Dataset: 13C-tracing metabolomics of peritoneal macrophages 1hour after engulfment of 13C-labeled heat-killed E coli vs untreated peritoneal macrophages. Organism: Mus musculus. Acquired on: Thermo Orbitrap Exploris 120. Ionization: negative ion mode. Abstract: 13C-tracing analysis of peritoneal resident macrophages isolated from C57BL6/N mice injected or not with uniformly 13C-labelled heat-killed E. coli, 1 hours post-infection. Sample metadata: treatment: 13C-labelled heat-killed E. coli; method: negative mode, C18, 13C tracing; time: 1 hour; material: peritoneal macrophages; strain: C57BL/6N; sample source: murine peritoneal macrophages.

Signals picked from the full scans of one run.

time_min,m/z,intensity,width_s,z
2.48,323.169,2.2e5,21,-
2.48,445.336,1.9e5,18,-
2.48,433.336,1.9e5,11,-
2.48,802.560,1.6e5,10,-
2.48,735.474,1.5e5,2,-
2.48,229.181,1.2e5,3,-
2.49,538.377,2.6e5,5,-
2.49,371.317,2.6e5,1,-
2.49,155.071,1.6e5,4,-
2.49,824.578,1.6e5,3,-
2.49,765.527,1.6e5,5,-
2.49,136.893,1.3e5,6,-
2.49,748.569,1.2e5,4,-
2.49,197.082,1.1e5,4,-
2.49,301.217,2.7e5,1,-
2.49,795.551,2.4e5,6,-
2.49,317.161,1.7e5,4,-
2.49,749.495,1.4e5,2,-
2.49,189.077,1.2e5,2,-
2.49,674.485,1.2e5,1,-
2.49,245.067,1.2e5,4,-
2.50,408.269,2.3e5,11,-
2.50,239.060,8.2e5,2,-
2.50,83.025,4.8e5,2,-
2.50,497.093,2.3e5,1,-
2.50,397.333,2.2e5,4,-
2.50,165.041,2.1e5,2,-
2.50,259.082,1.7e5,16,-
2.50,283.228,1.6e5,3,-
2.51,223.028,3.1e5,2,-
2.51,375.278,1.8e5,9,-
2.51,127.001,1.4e5,4,-
2.51,383.317,5.6e5,2,1
2.51,341.270,3.6e5,2,-
2.51,487.419,2.0e5,25,-
2.51,229.145,2.0e5,35,-
2.51,169.087,1.7e5,4,-
2.51,128.010,1.6e5,3,-
2.51,227.129,1.2e5,3,-
2.51,758.499,1.2e5,3,-
2.51,148.953,1.1e5,2,-
2.51,395.317,1.1e5,2,-
2.51,93.824,9.1e4,2,-
2.52,241.072,3.8e5,1,-
2.52,367.269,2.9e5,9,-
2.52,877.510,1.9e5,3,-
2.52,538.387,1.6e5,2,-
2.52,419.152,1.2e5,4,-
2.52,341.206,1.1e5,4,-
2.52,728.559,8.5e4,2,-
2.52,819.496,2.5e5,10,-
2.52,160.937,2.2e5,1,-
2.52,489.362,2.0e5,16,-
2.52,688.581,1.9e5,13,-
2.52,749.996,1.7e5,3,-
2.52,140.986,1.5e5,5,-
2.52,337.234,1.4e5,6,-
2.52,183.066,1.0e5,2,-
2.52,822.537,1.0e5,1,-
2.53,680.550,1.9e5,5,-
2.53,72.993,1.7e5,7,-
2.53,331.176,1.4e5,2,-
2.53,257.212,1.3e5,2,-
2.53,321.211,1.3e5,2,-
2.53,730.539,1.3e5,4,-
2.53,178.067,1.8e5,9,-
2.53,332.676,1.2e5,2,-
2.54,113.061,1.9e5,18,-
2.54,487.346,1.5e5,7,-
2.54,817.580,1.4e5,1,-
2.54,521.387,1.4e5,2,-
2.54,199.134,1.2e5,4,-
2.54,187.098,5.4e5,3,-
2.54,160.937,2.2e5,2,-
2.54,455.268,1.6e5,2,-
2.54,136.863,1.5e5,7,-
2.54,512.290,1.4e5,7,-
2.54,735.475,1.2e5,2,-
2.55,285.244,3.4e5,3,-
2.55,112.052,1.8e5,6,-
2.55,289.129,1.3e5,4,-
2.55,294.183,1.1e5,2,-
2.55,869.555,5.0e5,3,1
2.55,614.563,2.8e5,6,-
2.55,784.514,1.8e5,4,-
2.55,126.905,1.7e5,4,-
2.55,843.540,1.6e5,2,-
2.55,185.075,1.5e5,4,-
2.55,143.108,1.3e5,2,-
2.55,145.087,1.3e5,5,-
2.55,829.570,1.9e5,1,-
2.55,159.030,1.0e5,3,-
2.56,73.029,1.9e5,4,-
2.56,122.976,1.4e5,2,-
2.56,756.519,3.0e5,2,1
2.56,173.082,3.0e5,23,-
2.56,909.550,2.2e5,2,-
2.56,747.981,1.9e5,5,-
2.56,301.166,1.4e5,6,-
2.57,87.009,7.4e5,40,-
2.57,291.200,3.5e5,72,-
2.57,674.485,1.7e5,4,-
2.57,313.275,1.5e5,2,-
2.57,547.422,1.5e5,2,-
2.57,645.451,1.5e5,2,-
2.57,337.185,1.4e5,4,-
2.57,505.376,1.4e5,4,-
2.57,447.351,1.3e5,2,-
2.57,641.572,1.3e5,3,-
2.57,153.869,1.3e5,4,-
2.57,724.486,1.3e5,3,-
2.57,295.137,1.1e5,3,-
2.57,345.155,1.0e5,3,-
2.57,79.957,6.7e5,5,-
2.57,341.196,5.6e5,35,-
2.57,313.175,2.8e5,17,-
2.57,251.096,2.5e5,19,-
2.57,433.336,1.8e5,6,-
2.57,229.072,1.8e5,20,-
2.57,227.129,1.5e5,2,-
2.57,824.577,1.5e5,4,-
2.57,118.016,1.4e5,8,-
2.57,427.343,1.0e5,3,-
2.58,239.202,6.1e5,2,-
2.58,657.529,3.5e5,1,-
2.58,367.358,2.9e5,10,-
2.58,569.497,2.7e5,1,-
2.58,417.211,2.1e5,28,-
2.58,466.311,2.1e5,5,-
2.58,187.134,1.8e5,10,-
2.58,315.145,1.7e5,15,-
2.58,325.179,1.5e5,5,-
2.58,767.521,1.2e5,2,-
2.58,736.488,1.0e5,4,-
2.58,160.070,1.4e5,1,-
2.59,299.259,4.3e5,2,-
2.59,786.508,4.2e5,2,1
2.59,734.534,3.6e5,4,1
2.59,816.494,1.8e5,4,-
2.59,155.071,1.6e5,3,-
2.59,758.579,5.8e5,4,1
2.59,911.566,2.4e5,2,1
2.59,84.009,2.2e5,25,-
2.59,160.937,1.9e5,2,-
2.59,189.040,1.6e5,5,-
2.59,820.499,1.2e5,4,-
2.60,769.503,2.7e5,2,1
2.60,389.335,2.4e5,12,-
2.60,243.087,2.2e5,26,-
2.60,169.087,1.9e5,6,-
2.60,822.438,1.9e5,2,-
2.60,341.270,1.4e5,1,-
2.60,389.325,9.0e5,4,-
2.60,97.066,7.0e5,47,-
2.60,613.560,4.6e5,44,-
2.60,737.536,3.8e5,5,-
2.60,736.530,2.5e5,5,-
2.60,301.129,2.0e5,25,-
2.60,748.482,1.8e5,4,-
2.60,806.499,1.7e5,6,-
2.60,341.206,1.7e5,5,-
2.60,481.302,1.7e5,4,-
2.60,317.161,1.5e5,3,-
2.60,761.557,1.0e5,4,-
2.60,797.533,1.5e5,1,-
2.60,212.979,1.5e5,2,-
2.60,796.546,1.2e5,3,-
2.61,249.078,1.5e5,4,-
2.61,425.364,1.1e5,3,-
2.61,393.313,1.9e5,9,-
2.61,119.933,1.8e5,6,-
2.61,539.326,1.4e5,5,-
2.61,185.155,1.3e5,4,-
2.61,345.155,1.1e5,5,-
2.62,160.937,1.7e5,2,-
2.62,877.509,1.7e5,4,-
2.62,832.513,1.7e5,19,-
2.62,721.463,1.6e5,3,-
2.62,381.260,1.5e5,3,-
2.62,501.435,1.4e5,6,-
2.62,239.092,9.8e4,2,-
2.62,353.306,3.6e5,1,-
2.62,367.269,3.4e5,24,-
2.62,564.344,2.6e5,3,-
2.62,397.333,2.0e5,9,-
2.62,409.332,1.9e5,1,-
2.62,145.087,1.8e5,3,-
2.62,597.368,1.7e5,6,-
2.62,405.286,1.7e5,5,-
2.62,814.559,1.6e5,16,-
2.62,194.049,1.5e5,8,-
2.62,331.176,1.2e5,4,-
2.62,442.266,1.2e5,4,-
2.62,466.310,1.1e5,5,-
2.62,122.976,1.1e5,4,-
2.63,221.082,2.3e5,28,-
2.63,404.292,1.5e5,2,-
2.63,343.213,1.5e5,3,-
2.63,469.293,1.4e5,4,-
2.63,820.499,1.4e5,3,-
2.63,315.254,1.3e5,2,-
2.63,315.181,1.1e5,3,-
2.63,780.569,1.1e5,2,-
2.63,767.522,9.9e4,4,-
2.63,767.542,7.6e5,25,-
2.63,905.540,2.4e5,5,-
2.63,521.387,1.7e5,4,-
2.63,390.294,1.6e5,4,-
2.63,547.422,1.4e5,2,-
2.64,330.292,2.2e5,29,-
2.64,203.093,1.9e5,28,-
2.64,328.184,1.6e5,2,-
2.64,317.161,1.5e5,5,-
2.64,127.001,1.5e5,3,-
2.64,756.555,1.5e5,5,-
2.64,337.185,1.4e5,1,-
2.64,152.002,1.3e5,2,-
2.64,317.124,1.2e5,5,-
2.64,505.375,1.1e5,2,-
2.64,580.360,1.1e5,2,-
2.64,821.567,2.0e5,22,-
2.64,447.351,1.4e5,3,-
2.64,337.234,1.3e5,2,-
2.64,287.114,2.9e5,5,-
2.64,501.398,2.7e5,8,-
2.64,727.548,2.6e5,9,-
2.64,849.597,1.6e5,11,-
2.64,307.195,1.1e5,2,-
2.64,597.351,9.8e4,3,-
2.65,431.320,1.6e5,3,-
2.65,66.010,1.2e5,2,-
2.65,136.863,1.4e5,3,-
2.65,287.150,1.2e5,1,-
2.66,252.073,2.2e5,16,-
2.66,160.937,2.1e5,2,-
2.66,703.599,2.0e5,11,-
2.66,289.129,1.4e5,4,-
2.66,213.186,1.2e5,2,-
2.66,265.143,1.2e5,5,-
2.66,323.190,4.6e5,1,-
2.66,79.957,4.6e5,4,-
2.66,674.485,2.0e5,11,-
2.66,721.482,1.7e5,10,-
2.66,331.140,1.3e5,3,-
2.66,529.466,1.3e5,1,-
2.66,321.211,1.1e5,2,-
2.67,98.395,4.0e5,2,-
2.67,85.949,3.3e5,2,-
2.67,327.191,3.1e5,13,-
2.67,98.507,1.8e5,2,-
2.67,527.254,1.4e5,5,-
2.67,877.509,1.4e5,2,-
2.67,723.497,1.3e5,6,-
2.67,719.487,2.1e5,2,-
2.67,160.038,1.3e5,2,-
2.67,486.273,1.1e5,8,-
2.68,633.528,4.5e5,1,1
2.68,98.025,1.4e5,1,-
2.68,86.060,1.4e5,1,-
2.68,343.212,1.2e5,4,-
2.68,241.145,1.1e5,4,-
2.68,779.553,6.6e5,2,1
2.68,671.466,1.9e5,14,-
2.68,224.866,1.7e5,6,-
2.68,285.083,1.1e5,5,-
2.68,153.869,1.0e5,3,-
2.68,285.134,9.7e4,3,-
2.68,112.999,9.3e4,2,-
2.69,389.326,8.7e5,6,-
2.69,759.519,6.8e5,13,-
2.69,762.507,5.0e5,2,1
2.69,673.482,4.2e5,9,-
2.69,169.051,3.1e5,28,-
2.69,268.068,2.9e5,20,-
2.69,369.267,2.0e5,11,-
2.69,309.153,1.9e5,31,-
2.69,183.012,1.6e5,14,-
2.69,160.937,1.6e5,3,-
2.69,696.957,1.5e5,1,-
2.69,367.273,1.0e5,2,-
2.69,788.524,2.6e5,4,-
2.69,551.363,2.1e5,43,-
2.69,738.541,2.1e5,19,-
2.69,817.580,2.0e5,19,-
2.69,764.544,1.7e5,8,-
2.69,175.061,1.7e5,13,-
2.69,571.326,1.6e5,7,-
2.69,699.516,1.5e5,5,-
2.69,175.874,1.4e5,8,-
2.69,590.339,1.4e5,3,-
2.69,789.508,1.4e5,5,-
2.69,647.466,1.3e5,4,-
2.69,112.052,1.2e5,7,-
2.69,563.249,1.1e5,3,-
2.69,235.137,9.3e4,3,-
2.69,185.075,1.6e5,3,-
2.70,126.936,2.1e5,32,-
2.70,460.355,1.6e5,12,-
2.70,659.544,1.5e5,1,-
2.70,341.270,1.3e5,6,-
2.70,227.129,1.3e5,3,-
2.70,790.595,1.0e5,3,-
2.70,342.200,8.7e4,2,-
2.70,256.236,5.0e5,41,-
2.70,375.278,1.5e5,8,-
2.70,126.905,1.3e5,7,-
2.70,315.181,1.3e5,16,-
2.70,501.362,9.5e4,3,-
2.71,538.387,1.7e5,5,-
2.71,849.598,1.4e5,2,-
2.71,199.134,9.1e4,2,-
2.71,585.529,8.5e5,6,1
2.71,313.165,8.0e5,56,-
2.71,702.536,2.4e5,36,-
2.71,911.566,1.9e5,5,1
2.71,158.941,1.0e5,2,-
2.72,116.926,8.2e5,6,-
2.72,79.957,5.1e5,2,-
2.72,369.301,2.1e5,7,-
2.72,473.349,1.5e5,5,-
2.72,424.274,1.4e5,5,-
2.72,122.976,1.2e5,1,-
2.72,359.171,1.2e5,4,-
2.72,185.046,1.0e5,4,-
2.72,389.296,8.6e5,8,-
2.72,451.292,1.9e5,7,-
2.72,748.569,1.6e5,8,-
2.72,337.185,1.6e5,13,-
2.72,866.592,1.4e5,3,-
2.72,841.579,1.3e5,2,-
2.72,339.195,1.1e5,2,-
2.72,294.183,1.1e5,2,-
2.73,747.980,3.3e5,4,-
2.73,752.552,1.9e5,6,-
2.73,341.206,1.9e5,9,-
2.73,762.540,1.5e5,2,-
2.73,764.524,1.3e5,4,-
2.73,749.494,1.3e5,4,2
2.73,321.211,1.6e5,2,-
2.73,806.498,1.5e5,4,-
2.73,222.125,1.4e5,6,-
2.73,799.550,5.2e5,3,1
2.73,745.503,3.2e5,5,-
2.73,201.113,2.3e5,2,-
2.73,72.993,2.1e5,6,-
2.73,128.933,1.9e5,10,-
2.73,802.560,1.4e5,8,-
2.73,305.216,1.2e5,5,-
2.74,861.550,8.5e5,3,1
2.74,389.325,7.4e5,4,-
2.74,758.534,5.0e5,6,1
2.74,79.957,4.9e5,2,-
2.74,459.351,4.7e5,47,-
2.74,771.518,3.8e5,2,-
2.74,213.186,2.2e5,3,-
2.74,570.331,1.9e5,4,-
2.74,563.249,1.5e5,3,-
2.74,681.480,1.5e5,9,-
2.74,136.863,1.5e5,7,-
2.74,155.071,1.5e5,15,-
2.74,641.572,1.4e5,5,-
2.74,730.540,1.4e5,5,-
2.74,317.161,1.3e5,2,-
2.74,721.481,1.3e5,5,-
2.74,80.280,1.2e5,14,-
2.74,761.560,9.3e4,4,-
2.74,75.009,2.6e5,6,-
2.74,365.280,1.2e5,3,-
2.75,726.545,5.5e5,46,-
2.75,744.553,1.8e5,4,-
2.75,805.616,1.6e5,8,-
2.75,213.113,1.5e5,4,-
2.75,877.509,1.5e5,3,-
2.75,66.010,1.4e5,4,-
2.75,558.402,1.1e5,2,-
2.75,97.328,3.8e5,11,-
2.75,189.040,1.3e5,14,-
2.76,160.937,2.1e5,4,-
2.76,793.535,1.4e5,2,-
2.76,343.213,1.2e5,3,-
2.76,337.234,1.6e5,13,-
2.76,539.326,1.1e5,3,-
2.77,298.156,9.5e5,75,-
2.77,645.450,2.0e5,11,-
2.77,725.533,2.0e5,7,-
2.77,419.152,1.8e5,8,-
2.77,140.986,1.4e5,8,-
2.77,301.166,1.0e5,3,-
2.77,609.528,8.2e5,2,1
2.77,299.259,6.7e5,2,1
2.77,271.119,2.2e5,4,-
2.77,349.275,2.2e5,1,-
2.77,791.563,2.0e5,20,-
2.77,515.282,1.2e5,7,-
2.77,466.310,8.9e4,4,-
2.78,824.577,1.6e5,9,-
2.78,487.346,1.5e5,8,-
2.78,285.134,1.4e5,3,-
2.78,460.355,1.3e5,3,-
2.78,481.302,1.1e5,2,-
